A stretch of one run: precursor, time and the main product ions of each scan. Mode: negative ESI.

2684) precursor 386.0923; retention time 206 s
mz,intensity
42.002,40
46.998,20
91.050,20
114.058,40
145.064,20
154.093,20
158.061,40
227.134,20
229.133,100
272.141,20

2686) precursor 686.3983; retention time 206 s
mz,intensity
344.731,33
656.353,100
656.378,33
656.407,33

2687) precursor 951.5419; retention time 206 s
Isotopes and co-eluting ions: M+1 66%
mz,intensity
686.355,15
686.395,15
915.446,15
934.484,15
951.528,100

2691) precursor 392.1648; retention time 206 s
mz,intensity
94.920,100
140.975,100
144.859,100
232.063,100
300.163,100
306.022,100

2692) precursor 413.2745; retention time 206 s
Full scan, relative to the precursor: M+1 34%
mz,intensity
73.039,40
130.094,100
135.031,40
143.048,20
167.053,20
199.181,40
199.971,20
208.138,60
243.172,20
255.083,40
312.253,40
369.162,20
369.281,40
375.134,20

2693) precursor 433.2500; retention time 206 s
mz,intensity
130.088,100
193.976,50
390.157,50
413.268,50

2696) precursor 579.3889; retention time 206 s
mz,intensity
94.923,6
579.390,100

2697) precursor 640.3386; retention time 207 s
mz,intensity
195.974,13
286.771,13
435.491,13
462.983,13
579.359,40
579.383,100
640.343,27

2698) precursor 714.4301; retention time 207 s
mz,intensity
579.373,50
579.393,100

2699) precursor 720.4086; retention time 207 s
mz,intensity
92.926,25
260.790,25
281.242,25
318.358,25
320.734,25
322.728,25
579.379,50
633.371,25
633.463,50
634.443,25
684.281,25
714.392,25
714.452,100
715.429,25
718.228,25

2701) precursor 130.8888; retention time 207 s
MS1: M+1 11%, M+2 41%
mz,intensity
130.884,100

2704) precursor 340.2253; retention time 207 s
mz,intensity
92.025,5
92.929,2
108.019,5
135.031,100
146.873,2
149.049,2
172.061,2
267.081,5

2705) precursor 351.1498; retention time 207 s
mz,intensity
135.035,100
164.978,50
183.147,50
230.130,50
265.066,50
265.078,50
304.103,50

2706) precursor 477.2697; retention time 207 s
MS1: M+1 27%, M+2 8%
mz,intensity
179.082,50
208.132,25
228.069,25
246.970,25
301.975,25
329.238,25
447.249,25
477.268,100

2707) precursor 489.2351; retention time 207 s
mz,intensity
87.976,25
123.955,25
140.974,100
142.973,50
179.085,25
189.062,25
193.980,50
195.968,50
197.963,25
197.979,25
229.961,25
242.051,25
246.981,25
248.980,100
250.968,50
301.982,50
303.988,50
423.170,25
441.284,25
459.223,75
489.240,25

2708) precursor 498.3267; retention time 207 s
mz,intensity
70.942,20
72.943,60
87.970,60
89.966,40
106.922,20
123.956,40
125.946,40
140.974,80
142.968,40
144.971,20
176.948,20
193.980,80
195.982,80
197.971,40
242.184,20
246.966,20
248.984,40
250.970,40
301.987,40
302.979,40
303.981,80
305.978,20
354.979,40
356.972,20
357.982,20
358.977,20
407.989,20
498.320,100

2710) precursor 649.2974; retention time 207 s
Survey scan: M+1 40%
mz,intensity
579.390,100
580.388,19
619.260,37
619.291,56
631.294,56
649.288,75
649.302,93

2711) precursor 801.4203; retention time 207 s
mz,intensity
498.333,8
498.998,15
579.393,15
579.417,8
619.295,8
649.292,8
649.349,8
700.504,15
714.501,15
714.516,8
757.523,8
801.425,100

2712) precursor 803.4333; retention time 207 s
mz,intensity
716.482,33
716.527,33
763.464,33
801.390,67
801.425,100
801.453,33
801.509,33
801.529,33

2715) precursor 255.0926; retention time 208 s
mz,intensity
74.943,100
198.951,100

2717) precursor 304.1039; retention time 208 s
mz,intensity
70.946,3
84.043,3
87.976,7
93.027,3
94.925,7
108.020,7
110.061,3
135.035,72
136.029,100
172.064,10
177.043,3
267.079,7
268.079,53

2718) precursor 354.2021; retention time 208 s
mz,intensity
70.947,50
72.943,25
87.974,100
125.942,25
135.028,75
136.036,75
140.979,50
142.971,25
146.851,25
146.866,25
148.073,25
163.040,25
172.052,25
187.103,25
268.076,100

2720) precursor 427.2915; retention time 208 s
mz,intensity
70.947,25
87.969,25
89.968,25
123.948,50
130.086,25
140.970,50
142.968,100
144.970,50
157.129,25
193.982,50
195.960,25
195.974,50
197.973,50
248.979,50
254.148,25
303.978,25
340.173,25
383.282,25
427.293,50

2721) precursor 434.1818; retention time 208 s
mz,intensity
92.932,100
94.921,50
140.972,50
193.976,100
194.123,50
195.976,50
238.121,100
246.977,50
255.139,100
398.169,50
398.202,100
427.275,50

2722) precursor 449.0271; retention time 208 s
mz,intensity
135.028,100
201.036,25
217.116,25
231.047,25
251.101,25
271.087,25
294.962,25
366.169,25
413.273,50
413.288,25
431.025,25

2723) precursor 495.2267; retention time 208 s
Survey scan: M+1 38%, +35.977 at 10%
mz,intensity
135.030,10
140.977,10
142.971,10
163.078,10
163.089,10
170.026,20
451.197,100
451.233,20
452.204,10

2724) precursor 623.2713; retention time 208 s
mz,intensity
123.945,50
193.976,50
268.804,50
301.123,50
435.500,50
437.478,50
451.180,50
451.203,50
451.221,50
464.286,50
508.284,50
512.214,50
555.244,50
557.292,100
569.260,50
587.283,50
604.975,50
623.266,50

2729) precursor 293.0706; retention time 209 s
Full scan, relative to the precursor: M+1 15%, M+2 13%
mz,intensity
42.998,3
74.023,9
92.030,6
134.022,3
135.033,100
186.031,3
201.039,3
215.089,3
231.047,6
249.055,3
293.073,12

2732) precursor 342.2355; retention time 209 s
mz,intensity
92.025,3
92.924,3
92.930,9
130.081,3
135.031,100
144.869,3
172.059,3
267.078,46
298.258,3

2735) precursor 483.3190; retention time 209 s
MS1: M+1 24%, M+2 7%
mz,intensity
96.958,6
110.023,6
127.043,6
127.056,18
145.060,24
172.107,18
198.088,12
204.812,6
211.114,6
212.083,6
216.100,12
226.222,18
229.133,12
250.970,6
255.087,66
266.202,6
284.218,6
284.233,6
337.245,12
350.271,6
375.114,6
375.139,6
421.313,6
423.062,6
439.325,12
447.147,6
483.312,100

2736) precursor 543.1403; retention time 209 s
mz,intensity
127.046,25
135.036,75
195.971,25
248.984,25
255.087,50
271.057,50
271.070,25
293.258,25
303.975,25
303.990,25
407.097,50
421.301,25
455.292,50
465.304,25
483.309,100
493.332,25
499.292,25

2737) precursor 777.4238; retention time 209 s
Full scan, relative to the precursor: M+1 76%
mz,intensity
142.971,6
241.007,6
407.095,6
442.287,6
483.297,6
493.357,6
777.417,100

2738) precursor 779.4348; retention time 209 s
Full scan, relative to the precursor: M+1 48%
mz,intensity
78.957,2
197.112,2
241.013,2
281.246,5
433.733,2
581.312,2
776.998,2
777.417,13
777.484,2
779.432,100

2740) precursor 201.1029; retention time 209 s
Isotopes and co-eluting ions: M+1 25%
mz,intensity
58.035,100

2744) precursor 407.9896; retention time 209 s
mz,intensity
70.947,11
87.972,5
135.030,100
140.975,16
142.972,11
177.041,11
193.980,16
195.977,11
203.083,11
252.088,11
267.072,73
269.085,11
301.975,5

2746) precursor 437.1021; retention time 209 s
mz,intensity
85.007,7
140.975,7
142.969,14
152.994,7
159.958,7
195.979,14
203.949,7
212.087,7
235.151,7
247.940,7
255.085,100
256.091,14
257.104,7
375.128,14

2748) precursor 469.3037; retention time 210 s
mz,intensity
88.039,33
96.004,67
127.049,33
140.972,33
142.976,33
185.061,33
193.982,33
195.977,100
197.969,33
283.234,100
433.229,33

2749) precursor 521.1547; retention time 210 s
mz,intensity
96.011,33
98.021,33
195.966,33
197.969,33
283.236,33
283.250,33
385.124,100
469.289,33
491.184,33
521.150,67

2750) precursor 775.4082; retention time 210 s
mz,intensity
152.989,4
406.230,4
419.270,7
469.143,4
674.490,11
687.452,4
688.487,14
688.509,14
740.395,4
775.401,100

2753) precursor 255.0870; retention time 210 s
mz,intensity
41.998,100
43.001,100
74.023,50
116.049,50
157.067,50
205.082,50

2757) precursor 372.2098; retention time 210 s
mz,intensity
74.025,33
92.926,33
130.088,100
135.038,33
150.053,67
198.098,33
241.094,33
243.169,67
256.199,33
263.166,33
271.085,33
301.055,33
342.192,33

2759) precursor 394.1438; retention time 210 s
mz,intensity
72.993,20
86.028,40
91.054,20
144.866,20
158.059,20
197.967,20
198.122,40
229.129,100
255.080,60
285.084,20
296.090,40
296.100,20
324.189,20

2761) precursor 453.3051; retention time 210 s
mz,intensity
130.086,40
174.040,20
255.092,100
257.088,20
317.041,20
317.063,20
409.318,20
453.310,60

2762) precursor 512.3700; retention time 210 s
mz,intensity
92.926,20
146.865,20
193.982,20
202.119,20
232.127,100
453.304,20
469.250,20
512.366,60

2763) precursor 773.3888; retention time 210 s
mz,intensity
232.131,15
307.087,15
453.283,15
513.302,15
686.458,15
686.502,31
773.388,100

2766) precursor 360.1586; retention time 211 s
mz,intensity
74.025,6
92.026,2
108.021,4
135.031,100
143.122,2
226.087,2
226.163,2
267.074,3
267.088,2

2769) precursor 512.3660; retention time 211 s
mz,intensity
74.027,8
94.925,16
123.948,8
144.872,16
146.865,8
148.946,8
202.125,24
232.127,100
246.981,8
258.114,8
260.785,8
264.778,8
292.198,8
299.991,16
356.144,8
371.038,8
478.315,8
512.363,32

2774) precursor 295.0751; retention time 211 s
mz,intensity
92.025,4
97.041,3
108.017,4
111.058,2
135.033,100
180.066,4
267.069,2

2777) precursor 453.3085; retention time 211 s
mz,intensity
72.993,67
130.086,67
130.092,33
135.026,67
144.970,33
148.032,33
149.049,33
150.054,100
296.090,100
353.196,33
409.306,33

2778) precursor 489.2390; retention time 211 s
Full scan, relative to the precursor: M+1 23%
mz,intensity
116.071,7
141.070,3
173.091,4
185.096,3
189.070,38
195.975,4
203.103,4
242.182,3
286.172,3
298.153,3
354.148,3
415.226,4
417.216,3
427.232,7
459.223,100
460.229,4
471.221,3

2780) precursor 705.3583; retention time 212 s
mz,intensity
144.872,33
210.841,33
283.255,33
286.769,33
288.768,33
391.212,33
419.250,33
563.328,100
591.366,33
618.368,33
650.337,33
650.369,67
650.380,33
675.315,33
687.338,33

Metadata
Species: Homo sapiens
Mass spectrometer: ABI Sciex 6600 TripleTOF
This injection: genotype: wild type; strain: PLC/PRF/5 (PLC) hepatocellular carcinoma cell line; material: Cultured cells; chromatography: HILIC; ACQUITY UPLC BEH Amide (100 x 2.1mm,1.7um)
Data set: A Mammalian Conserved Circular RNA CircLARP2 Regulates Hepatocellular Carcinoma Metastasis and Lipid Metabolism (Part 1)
